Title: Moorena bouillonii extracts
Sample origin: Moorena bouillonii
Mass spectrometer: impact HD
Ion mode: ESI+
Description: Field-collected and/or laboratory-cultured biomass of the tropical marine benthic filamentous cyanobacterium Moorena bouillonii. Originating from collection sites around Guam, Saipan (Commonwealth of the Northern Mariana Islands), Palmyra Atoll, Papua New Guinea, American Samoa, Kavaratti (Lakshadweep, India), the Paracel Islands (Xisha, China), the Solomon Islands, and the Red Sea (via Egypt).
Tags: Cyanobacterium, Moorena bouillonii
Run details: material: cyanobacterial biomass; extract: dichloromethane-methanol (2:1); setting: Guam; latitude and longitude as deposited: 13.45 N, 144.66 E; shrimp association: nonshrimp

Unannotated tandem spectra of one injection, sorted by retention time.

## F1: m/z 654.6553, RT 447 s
Large [>20%]: m/z 654.655
Medium [5-20%]: m/z 237.064	652.644	283.251	652.564
Small [<5%]: m/z 311.286	372.360	651.650	134.072	566.566	651.554	238.064	121.063	652.482	651.596	135.080	311.087	239.066	638.598	386.371	181.061	585.577	195.078	177.128	260.223	344.321	105.041	639.613	651.418	191.151	297.271	284.253	652.363	571.535	652.416	576.299

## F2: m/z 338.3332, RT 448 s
Large [>20%]: m/z 256.249
Medium [5-20%]: m/z 338.338	135.092	257.252	279.148	83.054	121.073	97.072	95.058	163.128	151.093	86.033	125.108
Small [<5%]: m/z 279.105

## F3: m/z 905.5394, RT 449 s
Large [>20%]: m/z 627.236	905.539	567.216	628.238	629.236	626.230	569.213	568.220
Medium [5-20%]: m/z 630.239
Small [<5%]: m/z 903.566	625.267	570.218	631.241	591.255

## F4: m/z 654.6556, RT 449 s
Large [>20%]: m/z 654.655
Medium [5-20%]: m/z 237.063	652.561	652.636
Small [<5%]: m/z 134.072	651.544	283.251	105.043	238.066	311.286	651.626	652.495	638.600	335.207	372.351	652.444	121.063	398.359	344.320	163.127	190.139	370.326	191.153	318.305	566.565	651.462	181.053	386.374	373.358	402.368	652.397	193.063	602.617	193.097	331.312	311.096

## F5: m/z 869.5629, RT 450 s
Large [>20%]: m/z 869.562	591.259	592.265
Medium [5-20%]: m/z 593.271
Small [<5%]: m/z 867.639	533.257	594.275	592.216	867.488	117.042	866.608	165.079	867.737	534.258

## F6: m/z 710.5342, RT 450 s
Large [>20%]: m/z 710.535	512.369
Medium [5-20%]: m/z 513.375	105.042	470.392	707.534	708.620	707.631	707.597
Small [<5%]: m/z 708.528	707.679	708.494	648.343	627.605	311.282	430.363	514.376	415.315	95.055	472.390	471.400	707.438	437.414	649.350	424.363	647.354	380.380	650.351	421.376	323.210	386.382

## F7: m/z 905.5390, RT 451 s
Large [>20%]: m/z 627.237	905.538	567.216	628.237	629.235	626.231
Medium [5-20%]: m/z 568.218	569.214	630.238	570.217
Small [<5%]: m/z 625.269	903.574	591.263	631.244

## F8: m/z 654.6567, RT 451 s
Large [>20%]: m/z 654.655
Medium [5-20%]: m/z 652.637	652.562
Small [<5%]: m/z 372.356	311.283	651.557	651.648	134.072	335.207	105.041	584.585	651.471	651.514	283.249	191.148	370.322	566.566	260.224	398.370	639.597	336.213	638.601	386.336	237.061	83.056	295.138	338.332	364.387	209.059	652.466	339.329	380.380	371.333	344.325	610.433	373.235

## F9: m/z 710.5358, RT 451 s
Large [>20%]: m/z 710.534	512.368
Medium [5-20%]: m/z 513.372	470.397	708.531
Small [<5%]: m/z 707.600	708.690	415.310	708.614	471.403	707.663	648.351	707.545	708.481	472.401	514.381	311.289	649.356	105.043	627.601	708.756	386.371	430.361	707.472	647.357	436.410	192.081	707.396	237.095	708.393	614.502	512.291	117.042	214.129	690.662

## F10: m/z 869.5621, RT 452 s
Large [>20%]: m/z 869.561	591.260	592.264
Medium [5-20%]: m/z 593.272
Small [<5%]: m/z 867.612	594.281	866.602	533.257	534.257	867.518	865.595	131.059	397.332

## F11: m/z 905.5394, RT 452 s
Large [>20%]: m/z 627.237	905.538	567.215	628.237	629.237	626.230
Medium [5-20%]: m/z 568.219	569.213	630.238	570.214
Small [<5%]: m/z 625.266	903.558	631.245

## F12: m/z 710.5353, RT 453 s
Large [>20%]: m/z 710.535	512.369
Medium [5-20%]: m/z 513.372	648.345	470.395
Small [<5%]: m/z 471.399	415.313	105.042	708.627	707.672	514.374	707.594	708.554	649.345	707.482	311.283	707.542	192.084	708.400	708.727	627.611	416.310	472.408	707.399	111.089

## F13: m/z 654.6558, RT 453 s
Large [>20%]: m/z 654.656
Medium [5-20%]: m/z 652.636	652.564
Small [<5%]: m/z 283.252	311.286	651.613	651.540	638.597	335.213	105.043	651.487	372.355	97.072	134.071	191.150	585.583	275.246	332.319	121.063	135.078	636.567	177.133	344.322	566.568	370.323	331.311	584.576	338.338	288.261	218.177	386.358	176.122	398.354	652.391	501.497

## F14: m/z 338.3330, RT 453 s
Large [>20%]: m/z 256.249	338.332
Medium [5-20%]: m/z 257.251	296.320	83.054	209.062	336.175	100.048	123.053	114.064	149.109
Small [<5%]: m/z 121.072	193.065	81.036

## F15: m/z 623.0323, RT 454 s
Large [>20%]: m/z 623.031	540.004	558.015	477.986
Medium [5-20%]: m/z 393.965	475.990	455.983	413.972	415.967	541.007	331.944	289.932	351.950	620.583	457.978
Small [<5%]: m/z 353.947	269.926	287.936	290.916

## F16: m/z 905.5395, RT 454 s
Large [>20%]: m/z 627.236	905.538	567.215	628.237	629.236	626.231
Medium [5-20%]: m/z 568.219	569.214	630.241
Small [<5%]: m/z 570.215	903.569	625.268	631.246

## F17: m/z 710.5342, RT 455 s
Large [>20%]: m/z 710.534	512.369
Medium [5-20%]: m/z 513.371	470.396	471.401	648.343	105.042	415.312	708.649
Small [<5%]: m/z 514.379	708.600	192.083	649.344	708.502	707.542	707.630	707.575	708.401	647.352	472.399	708.542	707.495	386.365	193.081	708.736	613.484	436.405	627.612	380.378	425.383	627.456	437.435	117.042	424.376	690.394	416.312

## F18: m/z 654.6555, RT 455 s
Large [>20%]: m/z 654.656
Medium [5-20%]: m/z 652.563	652.636
Small [<5%]: m/z 283.253	335.210	372.354	311.285	134.072	652.477	638.596	191.150	135.079	584.571	651.558	331.313	260.224	651.643	651.521	566.565	368.346	592.321	312.286	398.356	316.283	297.270	288.253	639.612	338.330	246.208	602.629	95.056	105.043	195.081	274.240	369.184	293.157

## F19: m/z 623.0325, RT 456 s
Large [>20%]: m/z 623.032	540.004	477.986	558.016	475.991
Medium [5-20%]: m/z 393.965	455.983	413.971	415.966	541.005	331.946	457.978	351.953	289.932	269.924	290.916
Small [<5%]: m/z 620.606	333.941	125.966	559.019	478.986	329.949	373.954	287.935	395.959	353.949

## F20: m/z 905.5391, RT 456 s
Large [>20%]: m/z 627.237	905.538	567.215	628.237	629.236	626.229	569.215
Medium [5-20%]: m/z 568.218	630.236	570.213
Small [<5%]: m/z 903.565	625.264	631.248	591.260

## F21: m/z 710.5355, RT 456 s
Large [>20%]: m/z 710.535	512.366	470.397
Medium [5-20%]: m/z 471.398	513.370	105.041	648.343	708.631	708.549	472.396	707.601	708.405	707.485	649.349	311.284	647.359
Small [<5%]: m/z 415.310	627.494	514.368	707.401	370.037	192.083	627.616	708.752	430.362	627.455	475.332	628.485	650.348	380.377	174.071	630.332	432.379	163.058	625.579

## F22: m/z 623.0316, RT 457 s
Large [>20%]: m/z 623.032	540.004	477.984	558.016
Medium [5-20%]: m/z 475.990	393.964	455.982	415.968	413.973	541.009	331.943	351.953	620.611	457.978
Small [<5%]: m/z 353.947	289.931	290.918	478.984	373.956	395.961	125.967	309.941	287.936	559.014

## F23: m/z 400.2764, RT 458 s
Large [>20%]: m/z 400.276
Medium [5-20%]: m/z 139.050	397.425	398.268
Small [<5%]: m/z 197.063	123.015	398.205

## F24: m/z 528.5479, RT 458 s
Large [>20%]: m/z 528.548
Small [<5%]: m/z 253.141	283.251	458.468	525.428	526.541	526.433	526.501	525.293	345.266	193.066	295.137	167.974	95.018	135.088	235.133	153.029	101.044	165.070	123.051	177.090

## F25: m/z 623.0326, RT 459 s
Large [>20%]: m/z 623.032	540.004	477.985	558.015
Medium [5-20%]: m/z 455.983	475.991	393.966	415.966	413.970	541.005	331.945	620.611	457.980	289.932	351.951
Small [<5%]: m/z 478.984	329.948	353.950	125.966

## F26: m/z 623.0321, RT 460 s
Large [>20%]: m/z 623.032	540.003	477.988	558.015
Medium [5-20%]: m/z 393.964	475.990	455.984	541.008	415.966	413.971	331.946	351.952	289.932	620.609	457.979	353.948
Small [<5%]: m/z 290.916	291.928	620.571	478.984	373.958	125.966

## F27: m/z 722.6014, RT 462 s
Large [>20%]: m/z 722.602
Medium [5-20%]: m/z 105.042	104.034	600.527
Small [<5%]: m/z 601.530	720.570	602.524	259.101	720.693	719.710	719.678	719.562	350.369	351.372	106.046	258.094	719.507	261.099	528.407	720.509	618.531	685.436	438.393	470.320	603.532	103.027	155.026	163.050	456.316	454.318

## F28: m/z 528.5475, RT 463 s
Large [>20%]: m/z 528.547
Medium [5-20%]: m/z 458.465
Small [<5%]: m/z 526.533	283.252	345.266	526.435	253.141	526.291	109.073	525.434	97.070	253.095	526.484	105.042	211.070	237.097

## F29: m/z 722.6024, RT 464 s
Large [>20%]: m/z 722.602
Medium [5-20%]: m/z 105.041	600.526	104.034
Small [<5%]: m/z 601.531	602.526	720.595	350.374	719.579	719.730	719.677	259.102	155.028	526.382	603.525	719.516	720.512	106.045	438.388	618.534	454.323	457.324	718.715	261.094	103.026	260.098	685.430	350.338	366.260	410.395	452.297

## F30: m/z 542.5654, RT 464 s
Large [>20%]: m/z 542.564
Medium [5-20%]: m/z 540.545
Small [<5%]: m/z 540.475	540.425	539.442	364.384	539.320	181.063	473.492	311.285	183.042	182.069	237.096	540.341	255.110	483.255	256.249	472.477
